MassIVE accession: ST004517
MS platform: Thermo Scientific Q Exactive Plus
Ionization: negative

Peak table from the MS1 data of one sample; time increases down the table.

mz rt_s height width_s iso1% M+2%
316.136 561 3.0e5 17 - -
605.283 561 3.0e5 3 31 8
504.342 563 2.4e5 3 - -
514.285 563 1.4e5 4 29 -
494.290 563 2.8e5 3 24 -
565.323 563 1.4e5 7 - -
651.288 564 1.0e6 3 - -
269.140 564 1.9e5 3 14 -
575.235 564 1.8e5 3 29 6
668.278 564 1.1e5 3 33 -
358.170 565 2.1e5 3 20 -
357.156 565 1.9e5 3 17 -
263.129 565 3.1e5 4 15 -
385.170 566 7.4e5 4 20 4
445.191 566 1.4e5 3 25 -
287.057 566 1.0e5 4 19 -
234.114 567 9.2e5 4 14 -
1059.623 567 1.6e5 4 56 20
146.966 567 7.2e5 10 - -
503.339 568 7.7e5 3 34 6
241.109 569 2.0e5 3 11 -
465.146 569 1.4e5 10 23 -
315.128 569 5.3e5 15 - -
259.581 569 1.9e5 9 24 -
89.025 570 1.3e6 2 - -
201.114 570 6.3e5 4 12 -
652.300 570 5.2e5 3 39 9
611.286 570 2.5e5 4 40 8
549.344 570 2.0e5 4 36 9
494.290 570 1.5e5 3 23 -
1179.639 570 1.4e5 2 73 32
674.281 570 1.4e5 4 41 10
657.291 570 1.2e5 3 34 -
674.320 570 1.0e5 3 36 -
649.309 570 3.4e5 3 31 8
353.034 570 1.2e5 4 17 -
315.629 571 1.8e5 14 - -
285.077 571 3.5e5 4 17 -
112.986 572 1.1e6 9 - -
496.275 572 3.4e5 3 32 -
799.437 572 1.4e5 3 46 16
617.282 572 1.1e5 3 77 -
352.087 572 9.6e5 4 18 4
695.314 572 8.9e5 3 35 8
869.475 572 1.4e5 3 41 14
385.094 573 4.0e5 3 22 -
341.104 573 3.6e5 3 19 -
619.262 573 1.7e5 3 32 -
1103.630 573 1.6e5 3 57 22
285.041 575 7.7e5 4 16 2
565.324 575 3.7e5 4 31 5
460.292 575 1.0e5 4 29 -
331.047 576 1.9e5 4 18 -
698.309 576 1.7e5 3 67 -
460.173 577 1.1e5 4 19 -
464.277 577 1.1e5 6 - -
146.966 578 6.1e5 7 - -
112.986 578 1.1e6 5 - -
515.251 578 2.6e5 3 59 -
693.335 578 2.2e5 3 38 6
413.255 579 1.7e5 3 23 -
1147.657 579 1.6e5 4 58 22
315.052 580 1.1e5 3 18 -
739.340 581 9.0e5 3 37 10
229.145 581 2.2e5 3 13 -
288.620 581 7.9e5 10 29 -
501.211 581 1.9e5 3 25 7
663.288 582 1.3e5 4 36 9
309.102 582 1.2e5 3 15 -
698.309 582 1.7e5 3 76 -
1152.064 582 1.5e5 2 104 -
422.186 582 1.2e5 4 20 -
383.154 583 1.3e5 3 19 -
146.966 584 5.7e5 3 - -
418.282 584 3.0e5 6 22 4
567.300 584 1.6e5 4 33 -
435.272 584 1.3e5 7 24 -
460.173 584 1.0e5 3 25 -
266.589 585 9.5e5 11 3 -
515.250 585 4.5e5 4 57 -
371.172 585 1.6e5 6 23 -
1191.683 585 1.0e5 3 62 22
458.277 585 1.8e5 3 24 -
534.185 585 1.3e5 11 27 10
448.238 585 1.2e5 19 24 -
737.361 586 2.1e5 3 32 -
149.061 586 6.0e5 3 10 -
267.090 586 2.5e5 11 - -
672.307 587 1.1e5 3 36 8
783.389 588 7.8e5 3 36 11
112.986 588 1.2e6 9 - -
565.324 588 2.9e5 13 32 5
269.140 588 1.8e5 4 18 -
362.165 588 1.3e5 3 18 -
146.966 589 5.7e5 5 - -
514.285 589 1.9e5 3 30 -
574.282 589 1.1e5 3 54 -
707.314 590 1.2e5 4 34 -
423.149 590 1.6e5 4 23 -
517.206 590 1.4e5 4 29 8
